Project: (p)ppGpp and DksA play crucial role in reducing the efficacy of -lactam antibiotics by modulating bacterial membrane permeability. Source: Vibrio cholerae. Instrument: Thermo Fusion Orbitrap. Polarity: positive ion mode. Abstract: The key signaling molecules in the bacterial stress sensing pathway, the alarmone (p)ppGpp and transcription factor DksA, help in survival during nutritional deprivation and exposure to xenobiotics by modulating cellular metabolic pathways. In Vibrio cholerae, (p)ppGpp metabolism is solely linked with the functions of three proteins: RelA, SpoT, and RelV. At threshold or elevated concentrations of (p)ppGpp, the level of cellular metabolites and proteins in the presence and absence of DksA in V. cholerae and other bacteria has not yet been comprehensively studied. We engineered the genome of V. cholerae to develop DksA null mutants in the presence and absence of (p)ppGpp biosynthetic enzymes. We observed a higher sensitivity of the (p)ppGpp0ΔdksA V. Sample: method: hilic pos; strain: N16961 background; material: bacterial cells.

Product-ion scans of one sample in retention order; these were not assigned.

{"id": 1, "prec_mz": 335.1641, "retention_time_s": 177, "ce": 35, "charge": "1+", "data": [[59.0607, 100], [60.0576, 5], [60.0641, 13], [112.8963, 9]]}

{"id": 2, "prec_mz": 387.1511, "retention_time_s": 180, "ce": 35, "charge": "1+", "data": [[112.0510, 100]]}

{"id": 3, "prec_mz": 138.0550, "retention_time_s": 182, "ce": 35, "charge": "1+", "data": [[56.0133, 100], [57.0666, 46], [67.0086, 41], [87.0923, 44], [138.0553, 50]]}

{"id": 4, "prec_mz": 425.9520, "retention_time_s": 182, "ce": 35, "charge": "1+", "data": [[62.8877, 29], [63.9324, 29], [70.0653, 31], [93.0888, 30], [93.8720, 32], [118.9130, 31], [129.1138, 30], [184.1109, 29], [209.0746, 32], [352.0206, 100]]}

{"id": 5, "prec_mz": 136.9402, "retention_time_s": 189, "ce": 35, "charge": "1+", "data": [[81.0702, 46], [94.0403, 79], [110.0351, 100], [112.0505, 36], [119.0356, 93]]}

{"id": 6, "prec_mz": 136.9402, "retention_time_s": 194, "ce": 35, "data": [[69.0600, 34], [81.0701, 48], [82.0403, 42], [84.9367, 33], [94.0403, 93], [107.1129, 39], [110.0351, 80], [113.0404, 47], [119.0355, 100]]}

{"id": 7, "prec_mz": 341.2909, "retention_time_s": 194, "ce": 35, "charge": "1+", "data": [[85.1020, 20], [112.8961, 35], [114.8932, 65], [158.0839, 23], [230.2483, 44], [257.1055, 22], [268.2068, 100], [272.0915, 21]]}

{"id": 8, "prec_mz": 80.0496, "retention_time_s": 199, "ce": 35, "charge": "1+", "data": [[53.0389, 8], [80.0499, 100]]}

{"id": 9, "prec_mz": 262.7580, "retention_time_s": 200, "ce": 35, "data": [[59.0494, 23], [104.0793, 11], [112.8962, 100], [114.8935, 46], [211.8756, 8], [248.2923, 10]]}

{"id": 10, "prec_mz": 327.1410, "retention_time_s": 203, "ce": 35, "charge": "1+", "data": [[59.0608, 100]]}

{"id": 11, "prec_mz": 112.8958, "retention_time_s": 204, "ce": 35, "data": [[89.0785, 31], [95.0242, 100]]}

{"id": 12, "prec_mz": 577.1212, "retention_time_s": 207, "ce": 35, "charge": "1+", "data": [[175.0013, 5], [177.0004, 9], [307.0449, 32], [308.0480, 34], [309.0428, 100]]}

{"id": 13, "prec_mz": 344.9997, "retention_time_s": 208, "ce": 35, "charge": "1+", "data": [[212.9580, 35], [230.0683, 14], [233.1083, 15], [325.0558, 12], [345.0012, 100]]}

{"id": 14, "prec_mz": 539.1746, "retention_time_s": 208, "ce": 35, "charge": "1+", "data": [[137.0463, 100], [138.0433, 7], [138.0495, 31]]}

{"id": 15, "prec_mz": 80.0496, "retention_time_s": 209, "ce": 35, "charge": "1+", "data": [[53.0389, 9], [80.0499, 100]]}

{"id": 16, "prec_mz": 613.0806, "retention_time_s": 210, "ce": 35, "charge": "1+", "data": [[212.9582, 8], [345.0011, 100], [345.0215, 6]]}

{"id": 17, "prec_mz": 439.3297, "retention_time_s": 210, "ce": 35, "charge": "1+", "data": [[62.0602, 5], [102.0918, 15], [202.1808, 100]]}

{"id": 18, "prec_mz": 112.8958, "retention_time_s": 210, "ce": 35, "data": [[50.9958, 82], [74.0995, 86], [84.0812, 100]]}

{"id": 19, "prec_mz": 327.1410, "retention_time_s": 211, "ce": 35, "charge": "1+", "data": [[59.0608, 100]]}

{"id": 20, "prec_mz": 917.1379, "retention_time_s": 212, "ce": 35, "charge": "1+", "data": [[112.8962, 100], [307.0448, 16], [345.0010, 79], [380.9772, 22]]}

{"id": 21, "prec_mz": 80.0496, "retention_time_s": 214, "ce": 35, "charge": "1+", "data": [[53.0389, 8], [80.0499, 100]]}

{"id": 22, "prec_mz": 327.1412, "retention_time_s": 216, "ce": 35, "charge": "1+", "data": [[59.0608, 100], [137.0462, 4]]}

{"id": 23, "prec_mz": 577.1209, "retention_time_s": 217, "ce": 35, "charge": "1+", "data": [[175.0019, 6], [177.0002, 10], [307.0448, 36], [308.0484, 30], [309.0429, 100]]}

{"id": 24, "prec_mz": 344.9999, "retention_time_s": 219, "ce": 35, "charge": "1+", "data": [[164.0412, 12], [212.9582, 25], [272.9799, 12], [345.0020, 100]]}

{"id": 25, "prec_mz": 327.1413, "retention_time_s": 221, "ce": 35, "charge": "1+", "data": [[59.0608, 100]]}

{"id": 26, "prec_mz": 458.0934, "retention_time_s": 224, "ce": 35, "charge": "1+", "data": [[175.0021, 4], [190.0131, 100], [307.0450, 44]]}

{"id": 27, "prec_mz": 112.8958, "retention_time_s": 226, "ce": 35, "data": [[50.9968, 32], [55.0272, 30], [102.9548, 30], [112.8961, 100]]}

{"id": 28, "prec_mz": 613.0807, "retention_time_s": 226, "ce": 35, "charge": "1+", "data": [[212.9576, 12], [255.0789, 14], [318.9503, 11], [345.0012, 100], [346.7125, 10], [407.3535, 9], [554.1380, 11]]}

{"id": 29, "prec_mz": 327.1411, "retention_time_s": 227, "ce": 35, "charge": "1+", "data": [[59.0607, 100]]}

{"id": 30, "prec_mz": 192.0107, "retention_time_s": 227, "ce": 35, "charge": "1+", "data": [[63.9041, 67], [91.0546, 100], [111.0066, 54], [114.0162, 69], [192.0108, 78]]}

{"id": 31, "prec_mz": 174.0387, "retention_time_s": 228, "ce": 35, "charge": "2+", "data": [[52.2740, 14], [57.5741, 15], [65.9511, 15], [95.1215, 15], [152.6995, 15], [159.5909, 16], [167.7141, 15], [174.0390, 100], [327.4381, 15], [338.3030, 16]]}

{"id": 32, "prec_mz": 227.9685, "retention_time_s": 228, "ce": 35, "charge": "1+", "data": [[57.5634, 56], [75.1422, 63], [84.0811, 78], [87.3352, 65], [94.3124, 58], [117.1644, 53], [117.3881, 54], [173.5480, 96], [211.7477, 61], [227.9688, 100]]}

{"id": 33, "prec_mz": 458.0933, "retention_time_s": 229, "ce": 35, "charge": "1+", "data": [[63.2785, 5], [69.6477, 5], [75.3171, 6], [84.9816, 6], [89.1929, 5], [160.4677, 5], [190.0131, 100], [257.4692, 6], [307.0449, 43], [311.4041, 6]]}

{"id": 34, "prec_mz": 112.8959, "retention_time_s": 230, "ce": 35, "data": [[51.4618, 23], [55.2262, 28], [62.6675, 22], [66.3705, 24], [93.2653, 26], [95.0245, 28], [102.6296, 29], [112.8960, 100]]}

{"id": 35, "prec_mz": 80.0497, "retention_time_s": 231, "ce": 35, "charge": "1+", "data": [[53.0389, 8], [80.0499, 100]]}

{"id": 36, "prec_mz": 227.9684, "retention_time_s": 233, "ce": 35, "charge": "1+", "data": [[50.0585, 86], [82.0652, 100], [122.8466, 99], [145.0493, 100], [148.1557, 92], [197.2409, 94], [200.1582, 91], [223.9554, 94]]}

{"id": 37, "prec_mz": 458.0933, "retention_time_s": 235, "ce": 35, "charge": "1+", "data": [[175.0017, 18], [190.0133, 100], [241.7653, 15], [263.2799, 16], [271.9343, 16], [307.0452, 39]]}

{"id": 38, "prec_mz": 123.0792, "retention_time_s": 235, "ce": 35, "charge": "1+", "data": [[53.3806, 47], [69.3997, 38], [80.0498, 87], [82.0529, 100], [100.2058, 46], [115.6941, 40]]}

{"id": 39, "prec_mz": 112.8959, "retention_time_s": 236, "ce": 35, "data": [[58.9747, 20], [60.9296, 31], [61.0652, 22], [112.8960, 100]]}

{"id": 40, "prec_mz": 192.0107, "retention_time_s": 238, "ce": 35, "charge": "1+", "data": [[65.9328, 46], [91.0545, 100], [118.9640, 59]]}

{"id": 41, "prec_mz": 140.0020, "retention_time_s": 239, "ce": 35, "data": [[69.0337, 100], [97.8605, 46], [101.8927, 44], [121.0400, 82]]}

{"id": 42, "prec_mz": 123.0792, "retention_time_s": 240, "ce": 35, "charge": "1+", "data": [[80.0498, 77], [82.0527, 100], [96.0449, 55], [112.9835, 32]]}

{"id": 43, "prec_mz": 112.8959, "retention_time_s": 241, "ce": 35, "data": [[95.0243, 79], [98.8801, 24], [105.0623, 26], [112.8960, 100]]}

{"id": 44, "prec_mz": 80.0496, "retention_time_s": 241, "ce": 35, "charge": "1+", "data": [[53.0389, 9], [80.0499, 100]]}

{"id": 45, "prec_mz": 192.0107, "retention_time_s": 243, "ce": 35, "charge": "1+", "data": [[50.0277, 44], [91.0544, 100], [136.1089, 48], [165.9973, 45]]}

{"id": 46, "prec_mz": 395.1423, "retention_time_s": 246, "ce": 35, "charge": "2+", "data": [[65.9951, 7], [82.3364, 7], [112.0510, 100], [112.8962, 56], [114.8935, 14], [116.9643, 9], [221.1013, 7], [244.0934, 18], [377.2643, 24], [498.8908, 7]]}

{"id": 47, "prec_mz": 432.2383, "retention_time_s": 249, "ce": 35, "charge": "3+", "data": [[52.5077, 7], [112.8960, 14], [114.8932, 18], [119.0860, 100], [135.0809, 28], [149.9750, 9], [149.9998, 8], [227.7212, 7], [282.0502, 28], [415.2139, 18]]}

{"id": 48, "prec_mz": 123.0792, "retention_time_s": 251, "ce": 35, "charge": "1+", "data": [[78.8757, 36], [80.0497, 68], [82.0528, 100], [104.0860, 39]]}

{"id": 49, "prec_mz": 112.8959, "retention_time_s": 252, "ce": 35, "data": [[68.0136, 13], [69.0450, 25], [95.0243, 100], [112.8963, 78]]}

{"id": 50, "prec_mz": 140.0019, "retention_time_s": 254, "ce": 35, "data": [[76.9074, 30], [93.0450, 71], [95.0606, 29], [121.0399, 100]]}

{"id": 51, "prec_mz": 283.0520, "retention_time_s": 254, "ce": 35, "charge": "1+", "data": [[50.9762, 90], [96.8694, 79], [122.1467, 100], [263.2041, 92]]}

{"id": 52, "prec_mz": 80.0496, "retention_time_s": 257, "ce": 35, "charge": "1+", "data": [[53.0389, 8], [80.0499, 100]]}

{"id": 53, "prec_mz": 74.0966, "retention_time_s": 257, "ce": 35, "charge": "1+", "data": [[55.7914, 3], [56.5097, 3], [61.4010, 3], [65.3984, 3], [74.0968, 100]]}

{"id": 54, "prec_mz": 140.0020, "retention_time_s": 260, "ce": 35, "data": [[50.9548, 89], [57.7064, 88], [70.4012, 79], [71.5276, 85], [92.0395, 100], [94.1740, 90]]}

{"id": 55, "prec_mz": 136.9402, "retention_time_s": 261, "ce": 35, "data": [[54.9602, 41], [73.0228, 35], [74.9776, 38], [81.0701, 33], [92.0246, 40], [94.0404, 61], [95.0858, 41], [101.0596, 32], [110.0351, 100], [119.0356, 94]]}

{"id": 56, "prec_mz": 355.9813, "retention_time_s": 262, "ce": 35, "data": [[112.0509, 7], [112.8962, 30], [149.9734, 4], [152.0569, 30], [178.0730, 59], [188.0574, 6], [206.0676, 14], [224.0785, 100]]}

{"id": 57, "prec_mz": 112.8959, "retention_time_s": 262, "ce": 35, "data": [[95.0242, 66], [112.8961, 100]]}

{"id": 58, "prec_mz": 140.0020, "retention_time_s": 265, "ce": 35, "data": [[67.9677, 67], [69.0338, 100], [98.8967, 58]]}

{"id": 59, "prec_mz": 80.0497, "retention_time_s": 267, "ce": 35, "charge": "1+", "data": [[53.0389, 8], [80.0499, 100]]}

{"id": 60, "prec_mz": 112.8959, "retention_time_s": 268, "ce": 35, "data": [[95.0246, 25], [112.8960, 100]]}

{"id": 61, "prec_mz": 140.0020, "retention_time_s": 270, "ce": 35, "data": [[60.1194, 39], [63.9088, 37], [69.0336, 100], [70.4694, 38], [71.9336, 38], [74.3632, 41], [78.8094, 35], [114.7559, 37]]}

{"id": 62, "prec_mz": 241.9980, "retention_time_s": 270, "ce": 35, "data": [[81.9341, 62], [112.0510, 73], [113.0111, 64], [142.1596, 100]]}

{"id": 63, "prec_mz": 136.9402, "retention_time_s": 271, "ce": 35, "data": [[55.9542, 27], [81.0702, 66], [82.0403, 43], [82.0441, 31], [94.0402, 76], [105.1385, 31], [110.0351, 100], [119.0355, 95], [133.8198, 31]]}

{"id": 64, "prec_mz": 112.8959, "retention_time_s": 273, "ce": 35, "data": [[88.0564, 19], [103.9092, 27], [112.8959, 100]]}

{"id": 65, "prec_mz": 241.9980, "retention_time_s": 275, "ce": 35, "data": [[52.0565, 54], [142.1592, 100], [225.8416, 48]]}

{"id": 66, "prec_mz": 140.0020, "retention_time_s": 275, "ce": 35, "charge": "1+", "data": [[53.0989, 38], [57.6095, 37], [63.8242, 37], [66.4661, 41], [68.4951, 41], [69.0337, 100], [71.7578, 35], [80.4179, 38]]}

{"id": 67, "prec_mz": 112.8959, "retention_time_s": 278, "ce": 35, "data": [[74.9096, 22], [74.9457, 22], [112.8960, 100]]}

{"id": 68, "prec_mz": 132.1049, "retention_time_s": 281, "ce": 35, "data": [[86.0970, 100]]}

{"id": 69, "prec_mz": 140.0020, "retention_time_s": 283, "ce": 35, "data": [[55.8988, 68], [69.0337, 100], [79.0845, 72], [80.9644, 84], [116.1311, 79]]}

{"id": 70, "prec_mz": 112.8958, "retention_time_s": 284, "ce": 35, "data": [[112.0510, 17], [112.8961, 42], [113.0463, 14], [113.1080, 100]]}

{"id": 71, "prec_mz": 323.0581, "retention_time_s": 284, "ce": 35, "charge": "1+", "data": [[89.0600, 17], [99.1004, 9], [190.0129, 19], [191.0168, 12], [224.0002, 9], [298.8831, 10], [323.0589, 100]]}

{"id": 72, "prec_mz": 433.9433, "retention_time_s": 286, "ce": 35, "data": [[65.9799, 10], [110.9068, 10], [119.0860, 18], [120.0892, 11], [121.0380, 11], [132.0894, 10], [138.1847, 11], [180.9132, 10], [265.1087, 11], [360.0120, 100]]}

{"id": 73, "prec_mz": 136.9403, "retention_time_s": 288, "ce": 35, "data": [[67.0544, 47], [81.0700, 66], [92.9056, 39], [104.9856, 36], [110.0351, 95], [119.0356, 100]]}

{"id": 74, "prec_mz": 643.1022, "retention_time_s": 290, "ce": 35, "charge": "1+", "data": [[227.9690, 6], [360.0118, 100]]}

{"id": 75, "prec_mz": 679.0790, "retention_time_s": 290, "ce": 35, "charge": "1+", "data": [[112.8961, 37], [322.0559, 36], [360.0117, 100]]}

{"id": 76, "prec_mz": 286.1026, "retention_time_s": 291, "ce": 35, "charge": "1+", "data": [[135.0306, 6], [152.0572, 100], [153.0541, 10], [153.0606, 36], [154.0631, 15]]}

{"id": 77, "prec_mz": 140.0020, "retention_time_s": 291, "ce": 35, "data": [[57.2776, 51], [57.9061, 52], [60.1162, 54], [69.0338, 100], [83.4643, 51], [90.6659, 50], [94.7665, 54]]}

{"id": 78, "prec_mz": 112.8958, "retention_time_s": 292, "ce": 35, "data": [[52.3193, 78], [71.6402, 89], [71.7688, 69], [82.6461, 82], [82.7992, 71], [91.8570, 83], [112.8962, 100]]}

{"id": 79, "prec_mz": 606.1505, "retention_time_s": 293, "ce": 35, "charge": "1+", "data": [[322.0558, 100], [323.0591, 57]]}

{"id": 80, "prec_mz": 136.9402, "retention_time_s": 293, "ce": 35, "data": [[53.0821, 40], [81.0702, 74], [94.0403, 79], [95.0856, 42], [110.0350, 79], [119.0357, 100]]}

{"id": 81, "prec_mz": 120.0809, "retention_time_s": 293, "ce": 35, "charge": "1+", "data": [[75.0108, 21], [79.0306, 24], [95.0494, 36], [102.0958, 24], [103.0545, 77], [120.0811, 100]]}

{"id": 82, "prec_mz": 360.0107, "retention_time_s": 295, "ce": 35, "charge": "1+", "data": [[51.0692, 13], [91.8783, 13], [110.1213, 12], [116.0530, 30], [182.0330, 13], [201.1243, 15], [360.0111, 100]]}

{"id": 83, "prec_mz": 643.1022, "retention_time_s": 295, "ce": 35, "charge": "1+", "data": [[227.9691, 5], [360.0118, 100]]}

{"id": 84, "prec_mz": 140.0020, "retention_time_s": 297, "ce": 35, "data": [[50.9281, 43], [69.0338, 100], [89.9854, 56]]}

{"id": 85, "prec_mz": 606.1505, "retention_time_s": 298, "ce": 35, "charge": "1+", "data": [[190.0128, 5], [322.0558, 100], [323.0590, 61]]}

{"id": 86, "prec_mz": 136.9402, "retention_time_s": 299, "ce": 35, "data": [[75.1059, 54], [81.0702, 100], [82.9179, 52], [87.9969, 52], [95.0861, 55], [100.0984, 50], [105.0764, 63], [110.0353, 89], [119.0355, 80], [131.9003, 61]]}

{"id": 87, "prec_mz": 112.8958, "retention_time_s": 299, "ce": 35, "data": [[55.9829, 57], [66.9906, 61], [69.0931, 55], [71.0159, 54], [83.0017, 54], [112.8960, 100]]}

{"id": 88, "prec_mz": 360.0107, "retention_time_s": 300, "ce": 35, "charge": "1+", "data": [[72.0811, 33], [94.0206, 14], [111.8727, 14], [116.0532, 36], [116.1043, 15], [201.1246, 21], [227.9685, 28], [333.3098, 14], [354.9936, 15], [360.0120, 100]]}

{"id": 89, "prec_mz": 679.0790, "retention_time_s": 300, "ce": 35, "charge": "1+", "data": [[112.8962, 56], [322.0561, 40], [341.0987, 4], [360.0121, 100]]}

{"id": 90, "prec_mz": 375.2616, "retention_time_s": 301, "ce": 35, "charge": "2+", "data": [[72.0811, 9], [83.0495, 100], [84.0529, 4], [98.0969, 8], [116.0711, 9], [116.1074, 14], [158.1181, 17], [375.2629, 7], [591.4236, 35], [592.4274, 12]]}

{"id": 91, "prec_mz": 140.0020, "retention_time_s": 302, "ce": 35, "data": [[51.0954, 83], [51.9697, 75], [54.7776, 77], [57.2051, 75], [60.9581, 78], [61.8315, 82], [69.0337, 100], [74.3157, 78], [74.8246, 84], [80.2231, 75]]}

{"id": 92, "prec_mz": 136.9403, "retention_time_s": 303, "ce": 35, "data": [[81.0700, 51], [84.8652, 28], [92.0246, 32], [94.0401, 47], [95.0857, 36], [119.0354, 100], [120.9940, 32]]}

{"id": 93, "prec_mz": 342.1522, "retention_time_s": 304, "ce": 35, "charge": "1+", "data": [[59.0607, 100], [60.9582, 16], [80.8746, 14], [112.8960, 34], [152.0572, 53], [198.9660, 15]]}

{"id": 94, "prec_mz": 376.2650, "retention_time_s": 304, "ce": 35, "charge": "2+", "data": [[72.0809, 11], [83.0495, 100], [84.0527, 15], [112.8960, 20], [116.1073, 12], [158.1180, 10], [173.5358, 8], [376.2607, 19], [591.4216, 6], [592.4263, 32]]}

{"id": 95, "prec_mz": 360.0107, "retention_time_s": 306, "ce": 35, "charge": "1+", "data": [[72.0810, 68], [86.0966, 69], [112.8961, 81], [116.0530, 81], [170.9905, 44], [201.1238, 100], [227.0685, 44], [242.1393, 45], [344.8734, 46], [360.0111, 75]]}

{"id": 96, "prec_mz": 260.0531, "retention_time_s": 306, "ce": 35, "data": [[57.9795, 5], [84.0448, 6], [102.1388, 6], [112.8962, 100], [133.8816, 6], [243.9689, 6]]}

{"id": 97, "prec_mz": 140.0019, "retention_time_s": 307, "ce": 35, "data": [[50.2059, 54], [59.4126, 60], [60.5231, 57], [69.0336, 100], [72.2180, 54], [84.4913, 75], [88.6680, 54], [89.1887, 54], [132.1112, 56]]}

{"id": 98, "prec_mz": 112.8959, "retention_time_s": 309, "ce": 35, "data": [[61.9271, 21], [70.0653, 21], [112.8962, 100]]}

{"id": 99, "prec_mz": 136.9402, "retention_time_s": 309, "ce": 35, "data": [[51.0463, 35], [75.0879, 41], [81.0702, 34], [82.0401, 38], [110.0350, 100], [119.0355, 69]]}

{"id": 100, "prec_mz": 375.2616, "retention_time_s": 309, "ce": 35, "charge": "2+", "data": [[54.2218, 27], [82.3298, 26], [83.0494, 100], [112.8961, 52], [249.5559, 29], [253.5986, 25], [350.2632, 27], [591.4255, 32], [617.2010, 27], [681.9380, 25]]}

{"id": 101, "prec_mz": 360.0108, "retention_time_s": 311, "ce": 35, "data": [[72.0811, 48], [86.0966, 60], [112.8960, 74], [116.0531, 30], [117.0569, 31], [149.9641, 32], [149.9825, 41], [190.1184, 26], [202.9333, 32], [360.0122, 100]]}

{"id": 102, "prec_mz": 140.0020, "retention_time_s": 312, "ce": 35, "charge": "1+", "data": [[52.3592, 50], [66.4203, 55], [69.0337, 100], [71.6259, 45], [86.3235, 43], [87.1363, 47], [87.5434, 54], [98.0796, 48], [110.3263, 44]]}

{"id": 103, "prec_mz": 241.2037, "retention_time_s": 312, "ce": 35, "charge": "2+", "data": [[58.0655, 100], [81.0703, 25], [84.0812, 8], [98.9758, 19], [116.9860, 6], [123.1173, 24], [140.1436, 5], [241.2044, 32], [342.2648, 41], [343.2682, 10]]}

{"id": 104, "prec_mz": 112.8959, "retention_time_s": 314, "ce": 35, "data": [[55.0005, 22], [57.0298, 16], [112.8963, 100]]}

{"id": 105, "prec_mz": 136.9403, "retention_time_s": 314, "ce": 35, "data": [[67.9333, 38], [81.0700, 91], [94.0402, 63], [108.1082, 43], [110.0350, 100], [119.0356, 94]]}

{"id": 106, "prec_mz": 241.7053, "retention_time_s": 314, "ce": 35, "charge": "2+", "data": [[58.0654, 100], [81.0703, 24], [84.0811, 5], [98.9757, 30], [116.9864, 6], [123.1173, 25], [140.1438, 7], [241.7060, 11], [342.2648, 43], [343.2688, 11]]}

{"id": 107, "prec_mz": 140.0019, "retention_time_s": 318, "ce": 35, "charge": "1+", "data": [[59.4495, 73], [67.4313, 74], [69.0338, 100], [72.4924, 68], [72.8646, 72], [76.3242, 65], [87.3866, 65], [110.1554, 60], [127.1005, 61]]}

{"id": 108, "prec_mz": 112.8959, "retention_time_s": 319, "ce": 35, "data": [[50.9109, 18], [95.0243, 21], [112.8962, 100], [112.8998, 15]]}

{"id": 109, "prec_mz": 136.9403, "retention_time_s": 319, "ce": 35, "data": [[61.0186, 39], [65.0548, 44], [70.0746, 36], [77.9396, 38], [81.0701, 67], [82.0402, 37], [94.0399, 41], [110.0352, 93], [119.0355, 100], [132.0233, 36]]}

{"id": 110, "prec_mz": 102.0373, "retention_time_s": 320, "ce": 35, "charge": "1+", "data": [[58.0654, 6], [60.0447, 100], [61.0287, 28], [74.0063, 59], [102.0376, 51]]}

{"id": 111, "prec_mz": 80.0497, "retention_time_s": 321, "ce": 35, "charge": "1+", "data": [[53.0389, 8], [80.0499, 100]]}

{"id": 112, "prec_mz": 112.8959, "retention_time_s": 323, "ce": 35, "data": [[95.0243, 37], [112.8960, 100]]}

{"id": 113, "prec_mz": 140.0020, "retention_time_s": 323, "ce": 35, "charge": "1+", "data": [[64.8532, 6], [65.5102, 6], [68.5181, 6], [69.0338, 8], [78.1688, 7], [82.5374, 6], [86.8029, 6], [87.2193, 6], [98.9846, 100], [115.2691, 6]]}

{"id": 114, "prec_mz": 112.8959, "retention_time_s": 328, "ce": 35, "data": [[55.0355, 18], [69.0888, 18], [95.0239, 20], [112.8962, 100]]}

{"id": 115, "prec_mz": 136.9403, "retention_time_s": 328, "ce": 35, "data": [[64.0085, 37], [67.0543, 48], [81.0701, 56], [82.0401, 39], [91.0545, 88], [92.1220, 35], [94.0404, 63], [110.0350, 100], [119.0355, 91], [121.9515, 41]]}

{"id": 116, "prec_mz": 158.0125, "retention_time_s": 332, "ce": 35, "data": [[58.0653, 100], [70.0654, 56], [74.0141, 31], [116.0711, 40], [140.9097, 27], [140.9179, 34]]}

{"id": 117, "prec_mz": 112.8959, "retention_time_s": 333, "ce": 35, "data": [[52.9503, 19], [70.0654, 21], [112.8960, 100]]}

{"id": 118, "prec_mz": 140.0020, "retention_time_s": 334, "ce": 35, "data": [[66.0317, 13], [69.0337, 14], [98.9846, 100], [129.0853, 12]]}
